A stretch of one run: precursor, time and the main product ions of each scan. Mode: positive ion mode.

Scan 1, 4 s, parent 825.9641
<mz>581.944 783.914 818.411 823.016 825.965</mz>
<I>50 43 35 54 999</I>

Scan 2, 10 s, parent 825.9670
<mz>472.931 561.913 581.916 583.924 693.935 822.025 825.966</mz>
<I>46 50 40 43 58 61 999</I>

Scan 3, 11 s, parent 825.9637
<mz>353.966 386.941 825.965</mz>
<I>55 51 999</I>

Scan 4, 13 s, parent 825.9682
<mz>447.908 561.928 823.054 825.964</mz>
<I>50 51 64 999</I>

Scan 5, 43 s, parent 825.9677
<mz>337.904 347.947 581.930 583.929 694.359 695.950 822.018 822.064 825.968</mz>
<I>31 27 52 28 28 52 48 31 999</I>

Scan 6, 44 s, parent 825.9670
<mz>469.908 561.930 693.948 696.943 702.068 825.970</mz>
<I>39 43 115 37 44 999</I>

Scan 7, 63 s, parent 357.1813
<mz>192.987 194.140 198.095 211.104 224.040 224.110 237.069 237.111 259.024 265.067 309.156 309.202 355.150 357.180</mz>
<I>68 58 49 47 71 109 77 46 53 57 110 57 59 999</I>

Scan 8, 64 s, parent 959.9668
<mz>261.036 380.040 384.105 424.513 506.244 537.076 580.101 616.518 718.015 739.546 849.910 872.068 957.994 958.061</mz>
<I>153 183 148 185 172 158 199 195 150 157 171 158 999 181</I>

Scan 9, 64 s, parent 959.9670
<mz>179.066 251.053 346.968 357.201 384.965 394.105 499.954 614.195 691.029 709.940 732.112 802.945 923.981 957.987</mz>
<I>166 143 158 147 196 193 169 132 140 131 134 132 140 999</I>

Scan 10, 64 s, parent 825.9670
<mz>341.041 476.965 484.951 548.979 577.994 578.607 579.440 585.034 608.161 626.080 693.964 822.075 823.375 825.967</mz>
<I>46 42 43 41 43 41 71 46 45 47 63 44 47 999</I>

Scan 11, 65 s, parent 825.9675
<mz>306.085 369.118 420.076 467.020 467.973 606.803 607.174 658.457 680.503 685.009 708.074 822.040 823.031 825.970</mz>
<I>41 44 37 39 36 49 44 37 43 41 43 45 65 999</I>

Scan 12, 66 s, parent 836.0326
<mz>248.052 335.047 379.097 417.077 483.022 492.943 508.021 522.140 568.209 590.817 623.159 703.535 807.999 836.032</mz>
<I>114 93 113 94 158 98 103 97 100 105 147 134 999 468</I>

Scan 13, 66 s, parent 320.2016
<mz>182.081 187.110 191.126 193.047 196.071 198.098 199.102 208.070 210.094 214.088 216.063 222.089 236.109 292.191</mz>
<I>999 604 411 898 714 470 705 311 806 411 915 688 437 504</I>

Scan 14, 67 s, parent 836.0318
<mz>227.042 363.057 461.047 497.093 607.234 637.118 655.542 693.041 721.871 728.178 808.002 808.997 831.135 836.033</mz>
<I>163 102 107 132 133 103 106 139 115 132 781 174 135 999</I>

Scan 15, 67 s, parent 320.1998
<mz>180.980 184.076 190.125 229.034 236.108 238.093 248.018 272.947 280.130 281.965 287.144 291.101 297.067 303.108</mz>
<I>350 697 205 290 999 270 544 322 306 286 262 322 258 467</I>

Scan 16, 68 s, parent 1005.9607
<mz>393.990 489.489 493.548 633.127 739.074 742.736 759.029 816.001 820.498 852.873 859.480 922.007 943.997 1005.960</mz>
<I>94 124 118 100 195 86 101 107 124 100 136 118 191 999</I>

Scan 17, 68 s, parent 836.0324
<mz>317.096 327.078 438.917 511.024 553.147 570.532 605.013 621.530 679.915 684.522 728.970 808.000 809.001 836.033</mz>
<I>170 158 185 164 155 222 147 199 166 176 172 916 388 999</I>

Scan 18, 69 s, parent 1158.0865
<mz>237.072 237.106 238.073 323.179 562.311 578.590 628.970 728.131 732.891 753.264 786.062 791.711 854.041 943.985</mz>
<I>999 166 212 120 107 131 124 114 115 115 117 149 165 113</I>

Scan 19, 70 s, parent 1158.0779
<mz>214.910 221.107 237.074 238.069 239.090 267.039 315.138 557.064 744.489 755.848 844.177 844.533 943.999 944.985</mz>
<I>76 67 999 100 77 78 104 74 69 84 75 76 246 106</I>

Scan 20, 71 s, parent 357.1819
<mz>179.060 197.086 218.100 259.049 259.141 267.167 277.075 302.025 309.153 323.223 331.216 340.233 355.165 357.179</mz>
<I>138 159 208 142 150 226 182 152 152 156 159 159 215 999</I>

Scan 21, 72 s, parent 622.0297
<mz>183.029 229.045 253.079 288.117 319.021 356.981 374.016 405.160 435.309 476.001 492.015 540.020 540.167 622.030</mz>
<I>143 111 224 120 111 140 161 192 117 190 135 176 154 999</I>

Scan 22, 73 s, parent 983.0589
<mz>266.090 326.027 399.001 467.003 536.514 605.071 633.015 641.004 642.030 685.258 788.104 794.423 922.015 923.012</mz>
<I>137 131 147 203 189 112 130 122 137 127 115 133 999 192</I>

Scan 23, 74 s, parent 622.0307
<mz>209.049 288.143 292.929 328.098 349.062 351.092 377.122 421.081 455.981 465.141 507.177 540.026 558.034 622.027</mz>
<I>80 74 89 89 81 114 81 81 88 80 75 81 81 999</I>

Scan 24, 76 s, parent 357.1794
<mz>195.038 197.076 222.092 225.101 233.070 255.111 260.055 284.104 285.088 298.154 305.073 329.143 355.163 357.178</mz>
<I>59 63 54 74 75 143 66 83 87 69 66 54 237 999</I>

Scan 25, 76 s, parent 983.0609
<mz>215.972 355.102 443.968 542.125 586.990 615.987 642.128 714.986 715.989 722.028 743.119 922.009 923.017 943.988</mz>
<I>104 105 111 81 111 87 81 117 82 85 96 999 153 85</I>

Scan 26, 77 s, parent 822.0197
<mz>237.073 280.122 302.084 447.114 473.075 489.055 529.045 562.528 567.142 569.095 571.998 644.532 689.981 822.013</mz>
<I>269 162 179 170 160 143 148 162 148 146 145 129 230 999</I>

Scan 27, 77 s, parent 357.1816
<mz>179.082 208.077 211.061 220.091 233.073 234.090 237.119 244.968 251.229 259.938 271.045 287.042 355.170 357.180</mz>
<I>73 64 60 54 62 64 69 53 62 56 93 57 119 999</I>

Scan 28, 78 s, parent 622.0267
<mz>283.015 306.977 364.102 381.113 398.178 472.910 490.969 497.199 515.128 519.215 540.012 541.005 598.209 622.026</mz>
<I>104 137 153 122 134 126 118 103 83 95 139 100 90 999</I>

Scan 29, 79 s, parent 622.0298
<mz>235.001 341.125 347.096 348.954 355.208 401.069 416.124 438.966 456.190 477.986 540.002 549.140 565.109 622.028</mz>
<I>103 106 141 93 88 97 88 131 105 88 337 86 122 999</I>

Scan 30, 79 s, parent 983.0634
<mz>269.081 401.461 535.504 541.996 586.685 603.554 622.959 639.074 643.129 672.874 826.862 922.007 923.016 943.997</mz>
<I>135 161 137 161 138 134 130 153 208 146 145 999 304 143</I>

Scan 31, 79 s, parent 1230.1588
<mz>281.095 309.160 310.162 312.106 313.170 670.911 769.603 834.529 902.940 924.834 966.633 978.826 1028.818 1040.960</mz>
<I>116 999 200 98 99 102 104 97 91 102 96 116 83 83</I>

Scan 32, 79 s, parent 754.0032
<mz>207.068 300.153 340.997 420.995 427.090 467.931 484.960 522.958 539.034 614.091 711.954 712.955 713.949 714.963</mz>
<I>85 98 100 84 104 87 103 113 120 104 999 155 317 124</I>

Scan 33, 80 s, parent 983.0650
<mz>237.072 277.225 330.044 496.081 621.998 640.022 665.092 667.075 669.597 687.015 719.515 922.007 922.160 923.019</mz>
<I>190 142 173 152 143 157 213 142 150 178 150 999 142 181</I>

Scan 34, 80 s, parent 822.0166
<mz>245.065 277.093 288.021 352.138 418.966 504.079 547.050 554.828 562.070 566.995 594.130 605.073 808.058 822.019</mz>
<I>158 156 199 152 137 135 156 141 167 152 147 156 135 999</I>

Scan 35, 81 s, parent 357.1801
<mz>180.108 220.069 238.151 239.119 242.114 243.097 245.069 248.096 261.103 272.964 295.149 355.166 355.209 357.179</mz>
<I>187 101 86 108 73 78 82 89 111 85 127 234 109 999</I>

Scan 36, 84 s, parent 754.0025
<mz>203.048 281.112 371.960 389.058 391.931 395.134 489.465 525.520 557.153 623.078 624.305 711.959 712.949 712.988</mz>
<I>121 120 121 112 117 112 125 117 111 125 115 999 255 203</I>

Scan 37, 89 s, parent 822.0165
<mz>237.070 265.100 297.118 400.125 402.983 438.886 445.076 461.852 469.552 560.975 574.063 578.994 602.756 781.158</mz>
<I>999 969 744 826 969 693 755 785 999 969 856 724 744 836</I>

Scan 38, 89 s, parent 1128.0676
<mz>209.113 210.084 696.111 711.384 730.103 745.051 762.057 855.853 882.941 922.001 939.940 943.983 945.006 1013.913</mz>
<I>183 116 164 127 123 129 129 137 120 118 210 999 190 120</I>

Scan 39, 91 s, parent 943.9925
<mz>237.074 395.488 507.487 626.543 635.080 677.082 678.955 687.090 690.253 733.552 737.156 863.949 903.022 943.991</mz>
<I>149 104 108 107 83 90 91 98 84 122 107 96 138 999</I>

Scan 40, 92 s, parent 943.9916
<mz>237.084 365.104 383.146 442.477 451.493 489.487 507.490 570.092 573.970 578.975 610.370 705.573 887.216 943.992</mz>
<I>190 113 148 225 159 113 192 148 111 113 135 120 133 999</I>

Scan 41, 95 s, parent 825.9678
<mz>176.001 272.065 421.032 455.110 514.117 524.955 545.305 563.111 581.616 601.521 693.950 822.013 824.025 825.973</mz>
<I>58 46 53 42 49 44 48 50 47 48 55 57 50 999</I>

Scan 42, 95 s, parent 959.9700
<mz>235.070 336.049 461.075 550.044 583.970 590.129 636.934 648.557 663.076 862.963 901.979 925.010 926.856 957.996</mz>
<I>95 100 108 78 85 87 87 86 101 101 87 108 78 999</I>

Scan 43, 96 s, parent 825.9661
<mz>283.067 308.077 386.948 408.141 423.119 458.935 579.030 581.926 583.169 621.723 630.016 822.018 823.000 825.961</mz>
<I>64 64 47 51 50 61 48 78 67 47 52 79 90 999</I>

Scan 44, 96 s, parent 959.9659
<mz>237.075 276.030 307.003 426.074 441.067 451.477 490.529 563.050 598.529 634.513 640.014 647.910 811.153 957.995</mz>
<I>237 85 89 109 92 75 78 84 76 93 75 75 103 999</I>

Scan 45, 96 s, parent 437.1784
<mz>198.951 207.051 216.914 223.094 223.127 224.099 226.085 237.073 237.133 238.074 241.032 252.979 322.060 339.058</mz>
<I>136 114 140 391 118 258 119 999 126 210 126 174 129 118</I>

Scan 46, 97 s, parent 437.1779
<mz>208.106 223.094 237.074 238.075 247.062 261.051 272.261 275.083 301.061 307.022 307.079 310.096 321.999 367.091</mz>
<I>60 89 999 200 68 56 64 56 56 86 107 56 74 59</I>

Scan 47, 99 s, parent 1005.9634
<mz>253.045 395.979 398.480 430.122 449.999 451.147 510.488 581.227 624.527 725.021 732.902 922.018 943.992 1005.968</mz>
<I>176 194 169 184 150 145 152 187 198 162 146 176 440 999</I>

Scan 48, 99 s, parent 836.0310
<mz>272.997 317.054 420.043 426.912 442.147 532.149 578.016 593.030 594.082 613.217 636.691 807.995 809.008 836.029</mz>
<I>165 175 142 196 145 167 140 181 207 145 140 999 305 630</I>

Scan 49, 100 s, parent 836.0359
<mz>211.095 237.070 391.071 459.016 476.964 496.537 537.955 695.071 728.945 743.045 807.998 808.067 809.002 836.025</mz>
<I>144 165 181 106 105 117 142 150 128 108 999 108 253 560</I>

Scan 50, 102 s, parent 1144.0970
<mz>223.093 223.134 224.098 238.094 324.153 525.480 581.044 605.449 670.412 943.997 944.065 995.965 1000.683 1005.958</mz>
<I>999 57 189 56 61 68 110 64 74 722 123 61 72 77</I>

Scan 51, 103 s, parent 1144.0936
<mz>220.130 223.093 225.101 546.278 698.537 747.068 751.475 808.527 829.991 868.537 894.381 943.992 944.988 999.279</mz>
<I>67 999 62 96 80 75 66 99 64 73 67 637 169 81</I>

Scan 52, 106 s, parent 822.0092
<mz>415.796 454.017 455.197 463.186 490.112 490.229 511.857 555.062 573.012 609.053 614.958 693.986 755.020 822.015</mz>
<I>115 143 115 137 127 145 113 129 197 150 127 127 113 999</I>

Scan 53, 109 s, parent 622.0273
<mz>188.040 195.105 245.066 246.918 295.006 399.138 407.484 409.094 423.163 425.083 528.669 540.018 602.012 622.029</mz>
<I>104 107 124 116 96 119 162 125 95 97 98 132 126 999</I>

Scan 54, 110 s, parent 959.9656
<mz>324.974 395.965 433.475 466.488 466.980 475.035 493.094 508.875 589.828 606.206 620.959 647.999 884.119 957.992</mz>
<I>164 120 160 103 130 108 133 116 111 107 121 129 104 999</I>

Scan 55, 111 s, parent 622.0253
<mz>186.022 202.975 265.036 269.045 323.210 393.984 415.972 443.072 443.189 477.988 479.999 493.023 540.006 622.032</mz>
<I>123 119 120 109 143 115 101 120 122 154 110 106 143 999</I>

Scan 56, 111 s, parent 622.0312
<mz>267.015 271.950 290.003 316.984 327.102 344.996 355.056 357.228 428.502 432.477 479.983 511.879 540.001 622.030</mz>
<I>83 95 73 75 78 108 101 75 76 76 98 75 195 999</I>

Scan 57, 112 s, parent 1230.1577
<mz>309.161 310.160 359.167 500.186 542.999 545.183 821.050 840.539 877.031 902.991 944.011 965.684 1051.907 1178.597</mz>
<I>999 246 123 126 126 139 118 154 116 142 189 139 118 116</I>

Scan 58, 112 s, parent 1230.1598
<mz>225.096 235.070 251.029 253.067 309.159 310.160 582.512 625.917 745.064 753.317 825.882 835.450 1064.033 1099.069</mz>
<I>83 93 75 76 999 140 102 76 68 85 69 71 80 86</I>

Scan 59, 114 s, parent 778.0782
<mz>223.096 267.017 417.835 459.065 497.593 540.528 583.041 594.108 599.188 600.701 615.838 634.226 693.999 695.983</mz>
<I>251 123 175 154 148 177 150 142 199 148 136 146 999 230</I>

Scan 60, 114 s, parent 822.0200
<mz>409.952 462.998 465.096 478.806 481.017 497.941 532.861 545.125 551.003 577.333 592.090 666.120 729.137 822.015</mz>
<I>155 222 173 194 140 179 153 181 140 149 168 227 192 999</I>

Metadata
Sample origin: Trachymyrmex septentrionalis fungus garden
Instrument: maXis
Study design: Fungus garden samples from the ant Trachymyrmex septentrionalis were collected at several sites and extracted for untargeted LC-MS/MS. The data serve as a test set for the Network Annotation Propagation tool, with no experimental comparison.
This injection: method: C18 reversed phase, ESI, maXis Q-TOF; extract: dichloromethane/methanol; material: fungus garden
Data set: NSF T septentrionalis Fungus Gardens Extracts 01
